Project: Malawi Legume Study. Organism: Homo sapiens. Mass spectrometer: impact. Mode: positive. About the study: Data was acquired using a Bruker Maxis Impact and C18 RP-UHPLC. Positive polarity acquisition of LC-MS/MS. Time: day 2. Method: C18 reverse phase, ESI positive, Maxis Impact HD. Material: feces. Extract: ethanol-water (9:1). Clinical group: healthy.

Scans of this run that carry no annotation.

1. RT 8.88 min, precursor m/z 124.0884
83.0614	1
116.9825	2
122.0706	1
124.0871	100

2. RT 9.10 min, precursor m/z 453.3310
138.1292	7
177.1148	5
187.0348	77
188.0443	13
216.9203	8
218.9149	8
284.8140	12
320.8708	6
337.1172	5
337.8827	6
403.7689	7
436.4153	12
450.3277	6
453.3349	100

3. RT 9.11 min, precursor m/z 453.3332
80.9491	14
90.9768	10
158.9659	27
168.0050	11
184.1329	15
187.0358	100
226.9432	16
244.2232	10
282.8179	11
284.8134	23
285.3057	15
285.8146	10
366.9625	10
451.1833	16

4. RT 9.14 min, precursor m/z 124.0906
82.0653	1
83.0634	2
116.9724	1
124.0866	100

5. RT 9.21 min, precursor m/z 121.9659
79.0567	10
100.9468	7
116.9757	6
121.9657	100

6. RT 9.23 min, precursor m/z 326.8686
90.9778	100
97.0355	6
128.9638	7
158.9631	40
194.8633	4
204.9830	4
208.9165	4
228.8676	6
233.9004	9
239.8789	6
261.9116	4
270.2180	4
284.8171	5
286.9879	4

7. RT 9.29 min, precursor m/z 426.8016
90.9770	100
163.0725	5
184.8870	20
208.9128	5
225.9548	7
252.0833	6
252.8799	6
258.8916	19
285.8098	5
336.3215	8
366.2288	8
369.2967	7
380.8750	6
425.2134	6

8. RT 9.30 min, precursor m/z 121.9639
121.9462	7
121.9679	100
122.0608	7
122.0793	10

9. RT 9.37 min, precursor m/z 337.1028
132.9881	48
135.0035	48
184.8935	54
219.8752	41
291.1440	35
335.1837	100

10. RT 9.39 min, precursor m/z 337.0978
80.9493	82
82.9492	100
121.1000	100
122.9831	74
144.0648	53
151.9856	65
169.0365	91
170.9986	68
190.9059	68
240.2257	62
269.0716	76
278.1534	71
321.3095	65
335.3079	53

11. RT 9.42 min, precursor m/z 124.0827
84.0632	2
100.9525	1
112.9538	1
116.9705	1
124.0866	100

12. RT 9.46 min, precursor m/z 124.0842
83.0614	2
84.0558	3
91.9883	2
124.0872	100
